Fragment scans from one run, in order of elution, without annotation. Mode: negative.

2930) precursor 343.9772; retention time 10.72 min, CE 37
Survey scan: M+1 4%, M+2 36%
71.030 | 0.073
71.033 | 0.493
98.949 | 1.000
105.061 | 0.074

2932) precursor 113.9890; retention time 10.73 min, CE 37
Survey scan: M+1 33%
55.207 | 0.929
58.261 | 0.896
59.351 | 1.000

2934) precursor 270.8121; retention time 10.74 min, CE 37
126.905 | 1.000

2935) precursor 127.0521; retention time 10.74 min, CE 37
126.905 | 1.000

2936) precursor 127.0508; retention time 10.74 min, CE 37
126.905 | 1.000
127.049 | 0.006

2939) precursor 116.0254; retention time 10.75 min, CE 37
50.141 | 0.070
72.467 | 0.106
73.030 | 1.000
80.477 | 0.074
90.010 | 0.470

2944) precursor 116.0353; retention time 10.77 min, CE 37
58.314 | 0.054
86.079 | 0.068
89.015 | 1.000

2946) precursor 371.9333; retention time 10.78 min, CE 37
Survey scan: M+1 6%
126.905 | 1.000

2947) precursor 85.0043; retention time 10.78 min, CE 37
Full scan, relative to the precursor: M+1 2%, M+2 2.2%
57.993 | 0.066
85.004 | 1.000

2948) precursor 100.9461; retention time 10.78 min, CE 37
57.034 | 0.008
84.951 | 0.050
100.946 | 1.000

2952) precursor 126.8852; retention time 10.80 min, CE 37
126.905 | 1.000

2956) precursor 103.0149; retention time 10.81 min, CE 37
59.014 | 1.000
59.698 | 0.028
85.599 | 0.026

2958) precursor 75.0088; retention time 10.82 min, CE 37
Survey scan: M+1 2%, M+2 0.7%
72.993 | 0.077
75.009 | 1.000

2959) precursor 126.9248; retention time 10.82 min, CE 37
126.905 | 1.000
127.050 | 0.006

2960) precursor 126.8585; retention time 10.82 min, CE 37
126.905 | 1.000
127.051 | 0.008

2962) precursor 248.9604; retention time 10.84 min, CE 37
98.949 | 1.000
112.986 | 0.048
126.905 | 0.101

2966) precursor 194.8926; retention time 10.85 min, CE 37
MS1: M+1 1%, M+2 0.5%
126.905 | 1.000
194.892 | 0.041

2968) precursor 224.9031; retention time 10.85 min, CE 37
126.905 | 1.000

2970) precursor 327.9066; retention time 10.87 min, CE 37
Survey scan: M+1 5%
126.905 | 1.000

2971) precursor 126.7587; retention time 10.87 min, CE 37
126.905 | 1.000
127.051 | 0.005

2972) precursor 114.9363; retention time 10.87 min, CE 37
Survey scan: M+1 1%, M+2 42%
58.974 | 0.019
71.097 | 0.021
108.907 | 0.020
114.936 | 1.000

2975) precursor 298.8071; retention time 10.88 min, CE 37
71.191 | 0.548
97.389 | 0.237
100.060 | 0.137
107.954 | 0.137
113.466 | 0.159
126.905 | 1.000
132.749 | 0.165
151.710 | 0.167

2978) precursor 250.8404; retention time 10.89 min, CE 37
100.946 | 1.000
126.905 | 0.105
250.840 | 0.162

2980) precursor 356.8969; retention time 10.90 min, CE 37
52.734 | 0.035
59.933 | 0.041
60.329 | 0.036
76.219 | 0.039
87.513 | 0.039
101.610 | 0.048
126.905 | 1.000
168.375 | 0.039
178.710 | 0.036
274.959 | 0.044

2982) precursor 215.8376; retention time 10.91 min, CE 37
52.831 | 0.014
57.294 | 0.012
72.357 | 0.030
118.333 | 0.015
120.500 | 0.012
126.905 | 0.472
128.613 | 0.015
202.760 | 0.014
215.838 | 1.000

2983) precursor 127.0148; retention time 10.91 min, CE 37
126.905 | 1.000

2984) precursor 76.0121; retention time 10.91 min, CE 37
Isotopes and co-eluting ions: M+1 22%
51.634 | 0.107
73.997 | 0.096
76.012 | 1.000

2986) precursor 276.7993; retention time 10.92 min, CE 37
126.905 | 1.000
276.800 | 0.805

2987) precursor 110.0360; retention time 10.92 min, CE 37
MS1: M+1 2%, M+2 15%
58.030 | 1.000
58.834 | 0.224
72.359 | 0.492

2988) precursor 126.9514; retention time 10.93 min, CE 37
126.905 | 1.000
127.049 | 0.007

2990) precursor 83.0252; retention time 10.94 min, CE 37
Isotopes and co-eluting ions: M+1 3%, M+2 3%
83.025 | 1.000

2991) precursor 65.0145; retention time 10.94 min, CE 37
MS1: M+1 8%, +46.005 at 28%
64.007 | 0.064
65.014 | 1.000

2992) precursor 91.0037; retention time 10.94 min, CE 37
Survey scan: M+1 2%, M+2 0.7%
77.614 | 0.904
83.319 | 1.000

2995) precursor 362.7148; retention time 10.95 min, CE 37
51.621 | 0.040
58.010 | 0.031
67.453 | 0.030
72.183 | 0.082
79.159 | 0.037
88.588 | 0.029
97.384 | 0.036
111.206 | 0.037
126.905 | 0.618
137.196 | 0.036
214.596 | 0.038
362.715 | 1.000

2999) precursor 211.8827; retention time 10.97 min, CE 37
71.351 | 0.127
78.205 | 0.028
89.046 | 0.031
94.316 | 0.032
125.715 | 0.028
126.905 | 1.000
157.668 | 0.028
163.721 | 0.028
211.882 | 0.053

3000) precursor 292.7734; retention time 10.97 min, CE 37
72.935 | 0.027
126.905 | 1.000
212.002 | 0.026
292.773 | 0.279

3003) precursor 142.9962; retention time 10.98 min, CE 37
70.054 | 0.070
75.009 | 1.000
116.025 | 0.114

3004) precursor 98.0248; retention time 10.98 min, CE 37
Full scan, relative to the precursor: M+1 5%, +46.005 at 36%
50.291 | 0.426
54.760 | 0.413
61.746 | 0.471
62.072 | 0.490
65.311 | 0.415
94.255 | 0.500
98.025 | 1.000

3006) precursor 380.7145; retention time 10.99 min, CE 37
126.905 | 1.000
380.715 | 0.104

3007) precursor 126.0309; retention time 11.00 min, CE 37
72.779 | 1.000
81.249 | 0.594
126.031 | 0.774

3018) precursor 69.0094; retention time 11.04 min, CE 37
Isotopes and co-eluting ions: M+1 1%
51.007 | 0.040
69.009 | 1.000

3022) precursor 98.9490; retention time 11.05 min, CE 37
82.954 | 0.049
98.949 | 1.000

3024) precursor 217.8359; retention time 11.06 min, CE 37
52.994 | 0.037
55.025 | 0.030
126.905 | 0.512
217.836 | 1.000

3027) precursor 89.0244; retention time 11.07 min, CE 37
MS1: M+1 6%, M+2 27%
51.922 | 0.100
63.983 | 0.093
89.024 | 1.000

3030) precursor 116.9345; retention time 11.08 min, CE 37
51.909 | 0.037
66.985 | 0.036
73.030 | 0.638
75.943 | 0.039
90.010 | 0.101
116.935 | 1.000

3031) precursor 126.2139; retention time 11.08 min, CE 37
71.972 | 1.000
71.975 | 0.438
74.089 | 0.381

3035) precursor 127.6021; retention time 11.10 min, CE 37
74.075 | 0.998
79.996 | 1.000

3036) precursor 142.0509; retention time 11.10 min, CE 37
64.363 | 0.538
74.198 | 0.567
138.634 | 0.552
142.051 | 1.000

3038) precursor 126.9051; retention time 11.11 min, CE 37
126.905 | 1.000

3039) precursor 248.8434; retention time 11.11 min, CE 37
98.949 | 1.000
112.986 | 0.035
126.905 | 0.100
248.843 | 0.209

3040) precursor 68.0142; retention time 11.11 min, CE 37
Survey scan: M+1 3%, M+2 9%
50.003 | 0.909
58.150 | 0.020
61.644 | 0.019
62.586 | 0.021
68.014 | 1.000

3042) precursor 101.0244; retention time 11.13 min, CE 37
84.951 | 1.000

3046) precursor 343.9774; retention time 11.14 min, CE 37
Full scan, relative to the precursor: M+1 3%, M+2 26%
71.032 | 0.518
82.703 | 0.082
83.757 | 0.083
98.949 | 1.000
112.810 | 0.096
249.424 | 0.090
270.369 | 0.093
316.009 | 0.102

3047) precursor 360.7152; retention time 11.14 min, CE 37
121.054 | 0.042
126.905 | 0.815
269.715 | 0.040
360.716 | 1.000

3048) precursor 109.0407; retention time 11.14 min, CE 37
67.030 | 1.000
86.855 | 0.122
87.270 | 0.132
109.041 | 0.557

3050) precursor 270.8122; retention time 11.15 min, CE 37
126.905 | 1.000
270.812 | 0.020

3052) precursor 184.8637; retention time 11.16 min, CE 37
126.905 | 1.000
148.048 | 0.027
184.864 | 0.473

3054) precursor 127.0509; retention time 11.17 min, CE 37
126.905 | 1.000

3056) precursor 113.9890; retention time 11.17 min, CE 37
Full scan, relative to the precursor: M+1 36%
52.960 | 0.823
89.732 | 1.000

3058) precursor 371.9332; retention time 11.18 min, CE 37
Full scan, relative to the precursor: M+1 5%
126.905 | 1.000

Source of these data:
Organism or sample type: Mus musculus
Instrument: Thermo Q Exactive Plus Orbitrap
Preparation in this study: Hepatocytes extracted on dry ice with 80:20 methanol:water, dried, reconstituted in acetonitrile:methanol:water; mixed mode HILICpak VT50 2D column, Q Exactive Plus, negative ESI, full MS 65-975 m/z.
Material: primary hepatocytes
Time: 60 min after glutamine
Treatment: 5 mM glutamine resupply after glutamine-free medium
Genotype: GLS2 knockout
This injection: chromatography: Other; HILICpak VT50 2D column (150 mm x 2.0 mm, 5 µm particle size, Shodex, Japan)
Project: GLS2KO vs WT mouse hepatocytes
